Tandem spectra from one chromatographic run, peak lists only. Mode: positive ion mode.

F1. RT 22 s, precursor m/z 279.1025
> 57.056/33
> 77.035/57
> 91.911/25
> 94.976/51
> 95.057/96
> 96.927/77
> 128.937/36
> 174.061/100

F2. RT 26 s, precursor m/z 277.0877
> 53.037/25
> 55.933/46
> 60.985/73
> 68.966/64
> 80.049/19
> 106.066/100
> 109.028/29
> 123.002/53
> 124.872/22
> 124.943/49
> 131.060/27
> 132.913/69
> 155.906/32
> 216.843/5

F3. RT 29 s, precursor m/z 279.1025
> 54.981/17
> 56.047/23
> 56.944/11
> 56.963/42
> 57.035/15
> 66.035/5
> 66.043/6
> 68.962/24
> 70.065/9
> 74.934/30
> 77.038/33
> 80.946/23
> 82.023/32
> 96.954/8
> 99.000/52
> 112.925/7
> 118.922/14
> 127.889/3
> 129.911/7
> 132.052/38
> 150.058/9
> 155.897/100
> 169.004/16
> 211.851/12

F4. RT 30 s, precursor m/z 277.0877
> 56.047/60
> 56.941/44
> 56.965/18
> 57.942/3
> 60.989/23
> 68.047/11
> 68.941/29
> 68.963/21
> 70.024/33
> 72.936/100
> 89.037/5
> 104.958/20
> 106.984/44
> 122.941/57
> 128.061/12
> 152.920/27
> 154.890/27
> 155.895/79
> 157.896/11
> 192.097/14
> 206.972/26
> 207.971/32

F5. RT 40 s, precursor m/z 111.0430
> 52.016/39
> 53.000/5
> 54.031/12
> 55.934/100
> 57.934/13
> 64.932/6

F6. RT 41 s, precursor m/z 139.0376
> 53.001/66
> 54.034/35
> 55.932/100
> 56.962/17
> 57.935/13
> 63.024/14
> 72.938/3
> 89.037/35

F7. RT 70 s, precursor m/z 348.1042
> 53.033/52
> 68.985/28
> 76.020/61
> 109.064/22
> 116.034/39
> 119.052/17
> 151.033/54
> 167.054/100
> 170.063/10
> 183.049/22
> 184.995/36
> 185.071/17
> 224.077/23
> 229.054/42

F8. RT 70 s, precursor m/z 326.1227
> 51.017/15
> 52.019/12
> 53.032/33
> 57.026/31
> 64.021/11
> 65.031/95
> 67.010/91
> 68.012/15
> 68.988/19
> 77.029/27
> 78.023/16
> 79.008/15
> 80.029/15
> 80.040/32
> 82.056/18
> 90.022/13
> 91.040/38
> 92.037/100
> 93.043/18
> 94.054/39
> 108.035/15
> 117.043/14
> 118.052/14
> 119.030/17
> 120.028/13
> 134.042/13
> 149.026/11
> 176.049/13

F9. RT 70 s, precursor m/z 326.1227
> 51.018/6
> 52.995/8
> 55.011/11
> 57.026/19
> 65.030/58
> 66.025/13
> 67.009/100
> 67.045/16
> 68.005/20
> 77.030/15
> 78.024/15
> 79.032/9
> 79.044/9
> 80.040/19
> 85.018/6
> 86.019/7
> 91.041/13
> 92.039/30
> 94.053/10
> 95.999/7
> 103.043/7
> 104.041/10
> 110.047/16
> 117.042/16
> 120.033/6
> 136.021/12
> 147.049/8
> 176.049/6

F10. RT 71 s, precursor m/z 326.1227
> 53.032/19
> 55.009/12
> 57.027/16
> 65.031/52
> 66.033/10
> 67.010/100
> 67.046/22
> 68.005/11
> 68.014/7
> 77.029/24
> 78.023/30
> 79.042/7
> 85.017/17
> 92.039/52
> 93.020/8
> 94.057/8
> 95.040/7
> 108.031/14
> 110.047/15
> 117.043/38
> 118.053/10
> 120.031/8
> 120.063/7
> 132.070/10
> 136.021/16
> 148.023/7
> 149.020/7
> 161.026/8

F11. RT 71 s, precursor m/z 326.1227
> 51.016/27
> 53.032/32
> 57.027/18
> 64.021/14
> 65.030/71
> 67.010/100
> 68.004/14
> 77.032/27
> 78.026/65
> 79.045/32
> 80.041/26
> 85.019/24
> 91.042/32
> 92.039/60
> 94.017/15
> 94.029/17
> 94.053/17
> 102.032/13
> 103.042/23
> 108.033/14
> 110.048/14
> 117.044/16
> 131.054/13
> 140.038/19
> 149.027/14
> 152.041/13
> 171.032/14
> 179.038/18

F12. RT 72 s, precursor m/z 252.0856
> 50.012/19
> 51.016/34
> 52.024/28
> 53.034/26
> 54.036/24
> 55.010/20
> 65.031/100
> 67.010/84
> 67.032/17
> 67.048/17
> 77.030/34
> 78.027/37
> 79.013/12
> 79.042/11
> 80.042/21
> 81.021/14
> 91.043/21
> 92.039/62
> 102.023/21
> 104.038/16
> 105.024/18
> 107.019/15
> 110.046/12
> 117.048/10
> 118.055/13
> 128.037/11
> 146.044/13
> 158.005/11

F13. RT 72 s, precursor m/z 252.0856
> 51.016/41
> 52.011/25
> 53.032/32
> 65.029/100
> 67.009/67
> 67.045/4
> 68.004/11
> 68.991/27
> 69.022/7
> 76.023/9
> 77.028/47
> 78.021/31
> 79.029/13
> 80.038/26
> 89.026/7
> 91.043/6
> 92.036/18
> 93.042/11
> 95.019/7
> 96.034/11
> 106.060/8
> 108.028/8
> 110.043/4
> 117.045/11
> 118.013/8
> 130.053/10
> 133.036/8
> 142.047/9

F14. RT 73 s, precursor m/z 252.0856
> 51.017/59
> 52.011/15
> 52.024/8
> 52.995/18
> 53.032/51
> 65.033/33
> 67.010/100
> 68.005/29
> 68.991/14
> 70.055/11
> 77.029/42
> 78.025/57
> 79.031/13
> 79.047/12
> 80.039/42
> 84.031/12
> 85.016/19
> 89.027/9
> 91.028/20
> 92.013/11
> 92.037/27
> 93.045/16
> 110.051/12
> 115.039/19
> 117.042/11
> 118.045/8
> 152.046/8
> 192.043/11

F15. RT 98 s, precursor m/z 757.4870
> 84.082/5
> 107.072/4
> 131.071/4
> 143.069/14
> 155.067/4
> 157.083/6
> 169.082/19
> 170.087/10
> 171.096/9
> 183.098/7
> 195.094/13
> 197.109/20
> 209.112/7
> 213.135/4
> 217.097/20
> 223.120/4
> 237.139/6
> 243.111/35
> 251.152/100
> 252.154/26
> 257.126/8
> 269.126/6
> 269.158/15
> 270.160/7
> 279.180/12
> 283.136/4
> 297.189/14
> 325.174/14

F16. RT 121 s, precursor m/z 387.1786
> 77.030/49
> 79.044/36
> 80.048/6
> 91.042/10
> 103.042/23
> 104.047/4
> 105.059/100
> 106.060/6

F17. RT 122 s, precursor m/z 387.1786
> 51.017/5
> 77.031/45
> 79.045/49
> 91.044/12
> 103.042/22
> 105.058/100

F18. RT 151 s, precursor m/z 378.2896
> 55.054/59
> 65.037/9
> 66.045/6
> 80.048/8
> 92.049/8
> 93.056/38
> 107.061/23
> 108.066/4
> 110.099/3
> 117.047/3
> 118.051/8
> 119.058/11
> 135.079/5
> 157.084/5
> 166.061/18
> 167.071/100
> 168.079/41
> 169.081/8
> 183.089/13
> 184.098/71
> 185.103/9
> 194.081/3
> 195.086/12
> 211.106/3

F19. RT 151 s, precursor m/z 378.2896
> 55.053/28
> 56.048/3
> 69.041/3
> 80.047/6
> 81.056/4
> 92.049/12
> 93.056/25
> 107.060/25
> 108.068/11
> 117.043/9
> 118.053/5
> 119.059/10
> 128.048/5
> 144.079/6
> 156.074/3
> 166.062/5
> 167.071/100
> 168.079/40
> 169.084/10
> 169.104/3
> 183.092/10
> 184.098/58
> 185.098/5
> 194.082/3
> 195.092/17
> 210.104/4
> 211.104/5

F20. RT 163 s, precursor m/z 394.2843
> 53.032/10
> 55.048/71
> 57.062/12
> 65.030/6
> 80.039/14
> 81.048/11
> 83.076/10
> 92.039/31
> 93.046/84
> 106.044/14
> 107.048/66
> 108.057/24
> 120.065/14
> 128.030/7
> 129.052/11
> 133.021/15
> 134.031/38
> 144.067/7
> 156.062/10
> 166.050/11
> 167.054/21
> 168.063/19
> 169.066/10
> 181.056/12
> 182.067/10
> 183.072/90
> 184.079/100
> 185.083/10

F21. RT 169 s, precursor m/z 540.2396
> 105.031/14
> 181.074/10
> 279.099/10
> 280.114/7
> 290.094/10
> 291.103/17
> 292.105/9
> 303.103/9
> 306.094/10
> 308.102/20
> 318.090/16
> 319.098/100
> 320.099/33
> 321.095/20
> 322.105/8
> 347.083/8
> 367.121/7
> 367.140/8
> 380.124/13
> 383.148/12
> 383.173/7
> 395.146/19
> 399.143/12
> 410.137/12
> 411.146/66
> 412.147/33
> 414.146/10
> 423.144/8

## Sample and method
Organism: Antarctic bacteria
Instrument: Agilent QTOF
Sample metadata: medium: CGA
Study: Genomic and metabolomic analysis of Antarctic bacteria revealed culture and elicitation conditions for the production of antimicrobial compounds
